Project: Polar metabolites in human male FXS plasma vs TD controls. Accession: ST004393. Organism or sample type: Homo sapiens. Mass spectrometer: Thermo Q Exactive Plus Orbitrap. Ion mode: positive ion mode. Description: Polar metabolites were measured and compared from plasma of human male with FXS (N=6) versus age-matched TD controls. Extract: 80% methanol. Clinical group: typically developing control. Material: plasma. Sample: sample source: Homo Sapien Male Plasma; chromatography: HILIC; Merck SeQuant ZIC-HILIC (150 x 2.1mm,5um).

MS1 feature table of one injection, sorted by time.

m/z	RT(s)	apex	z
172.169	88	3.6e4	-
214.984	88	3.6e4	-
238.118	90	5.1e4	-
123.078	90	3.6e4	-
113.082	90	3.1e4	-
139.098	91	6.5e4	-
186.076	91	5.4e4	-
136.056	91	5.3e4	-
118.092	91	4.9e4	-
203.139	91	4.9e4	-
453.209	91	4.6e4	-
215.139	91	4.4e4	-
200.058	91	4.2e4	-
181.133	91	3.7e4	-
143.034	91	3.3e4	-
328.295	91	3.3e4	-
137.071	93	1.9e5	-
118.083	93	1.1e5	-
178.116	93	1.0e5	-
91.055	94	3.2e5	-
238.199	94	1.4e5	-
151.097	94	8.8e4	-
146.117	94	6.1e4	-
424.363	94	5.3e4	-
223.165	94	4.8e4	-
444.123	94	4.8e4	-
184.144	94	4.7e4	-
136.067	94	4.7e4	-
181.108	94	4.4e4	-
158.117	94	4.2e4	-
118.082	96	1.0e5	-
210.196	96	7.4e4	-
160.076	96	6.4e4	-
206.129	96	4.3e4	-
129.055	96	4.2e4	-
122.077	97	5.7e4	-
207.076	97	5.4e4	-
154.050	97	5.3e4	-
225.087	97	4.5e4	-
224.139	97	4.2e4	-
122.060	97	4.1e4	-
205.108	97	3.6e4	-
128.107	97	3.6e4	-
208.023	98	1.1e5	-
178.133	98	1.1e5	-
118.091	98	9.3e4	-
381.079	98	7.3e4	-
179.119	98	6.6e4	-
196.133	98	6.1e4	-
344.227	98	5.3e4	-
146.137	98	5.2e4	-
178.109	98	5.1e4	-
191.093	98	5.1e4	-
195.076	98	4.9e4	-
227.117	98	4.8e4	-
164.118	98	4.0e4	-
132.089	98	3.9e4	-
138.091	98	3.8e4	-
388.253	98	3.4e4	-
98.072	100	4.6e5	-
130.123	100	3.4e5	-
198.149	100	5.2e4	-
123.067	100	4.6e4	-
245.149	100	4.2e4	-
199.217	101	1.3e5	-
178.114	103	9.0e4	-
339.311	104	1.3e5	-
169.133	104	5.5e4	-
122.086	104	5.3e4	-
599.465	106	2.2e5	-
204.138	106	1.2e5	-
563.428	107	3.2e5	-
642.566	107	3.1e5	-
615.459	107	2.6e5	-
635.464	107	2.2e5	-
622.540	107	2.1e5	-
597.449	107	2.1e5	-
573.451	109	4.4e5	1
492.323	109	4.3e5	1
904.589	109	3.7e5	1
591.461	109	3.6e5	1
640.550	109	3.6e5	1
520.355	109	2.4e5	-
603.534	109	1.9e5	-
586.504	109	1.9e5	-
596.524	109	1.7e5	-
812.544	109	1.5e5	-
561.413	109	1.4e5	-
545.418	109	1.2e5	-
531.407	110	4.9e5	-
207.174	110	4.4e5	-
405.372	110	3.9e5	-
551.467	110	3.8e5	1
84.283	110	3.8e5	-
594.508	110	3.6e5	-
87.175	110	3.4e5	-
315.253	110	3.4e5	-
253.252	110	3.2e5	-
549.451	110	3.0e5	1
435.346	110	2.9e5	-
245.226	110	2.9e5	-
533.456	110	2.8e5	-
547.435	110	2.8e5	-
403.356	110	2.6e5	-
391.356	110	2.3e5	-
680.480	110	2.2e5	-
334.295	110	2.0e5	-
568.493	110	2.0e5	-
189.164	110	1.9e5	-
608.487	110	1.8e5	-
567.462	110	1.8e5	-
421.367	110	1.7e5	-
419.352	110	1.7e5	-
581.514	110	1.7e5	-
558.474	110	1.6e5	-
261.221	110	1.6e5	-
555.441	110	1.4e5	-
564.462	110	1.4e5	-
742.538	110	1.3e5	-
165.127	110	1.3e5	-
153.127	110	1.1e5	-
97.102	110	9.9e4	-
503.409	111	4.6e5	1
133.101	111	4.6e5	-
430.380	111	4.0e5	-
505.425	111	3.0e5	1
536.431	111	2.8e5	-
538.446	111	2.8e5	-
225.185	111	2.4e5	-
584.488	111	2.4e5	-
475.378	111	2.3e5	-
540.462	111	2.1e5	1
161.132	111	2.0e5	-
429.372	111	2.0e5	-
107.086	111	2.0e5	-
818.603	111	1.9e5	-
750.542	111	1.9e5	-
724.527	111	1.9e5	-
497.420	111	1.8e5	-
149.132	111	1.7e5	-
556.458	111	1.7e5	-
752.556	111	1.4e5	-
189.112	111	1.4e5	-
151.112	111	1.4e5	-
518.391	111	1.3e5	-
590.477	111	1.3e5	-
529.426	111	1.2e5	-
740.521	111	1.2e5	-
463.378	111	9.1e4	-
95.086	113	5.1e5	-
84.395	113	4.9e5	-
84.508	113	4.7e5	-
537.415	113	4.7e5	1
796.583	113	4.4e5	1
87.287	113	4.4e5	-
163.148	113	3.9e5	-
431.383	113	3.7e5	-
89.618	113	3.3e5	-
501.394	113	3.2e5	-
337.200	113	2.7e5	-
89.842	113	2.3e5	-
512.431	113	2.3e5	-
175.148	113	2.2e5	-
510.415	113	2.1e5	-
149.096	113	2.1e5	-
477.393	113	2.0e5	-
790.572	113	1.8e5	-
199.169	113	1.8e5	-
554.441	113	1.7e5	-
90.177	113	1.7e5	-
431.351	113	1.6e5	-
135.117	113	1.5e5	-
89.954	113	1.3e5	-
822.635	113	1.2e5	-
531.441	113	1.2e5	-
748.526	113	8.3e4	-
447.346	114	5.1e5	1
832.583	114	4.5e5	1
449.362	114	4.5e5	1
109.101	114	4.2e5	-
535.399	114	3.9e5	1
90.066	114	3.7e5	-
81.070	114	3.5e5	-
484.399	114	3.3e5	1
584.262	114	3.3e5	-
770.567	114	3.2e5	-
804.551	114	3.2e5	-
768.552	114	3.1e5	1
541.445	114	3.1e5	-
189.640	114	2.7e5	-
181.158	114	2.7e5	-
433.367	114	2.5e5	-
533.383	114	2.4e5	-
84.620	114	2.3e5	-
451.378	114	2.2e5	-
179.143	114	2.2e5	-
489.357	114	2.1e5	-
87.062	114	2.1e5	-
830.567	114	2.1e5	-
820.620	114	1.9e5	-
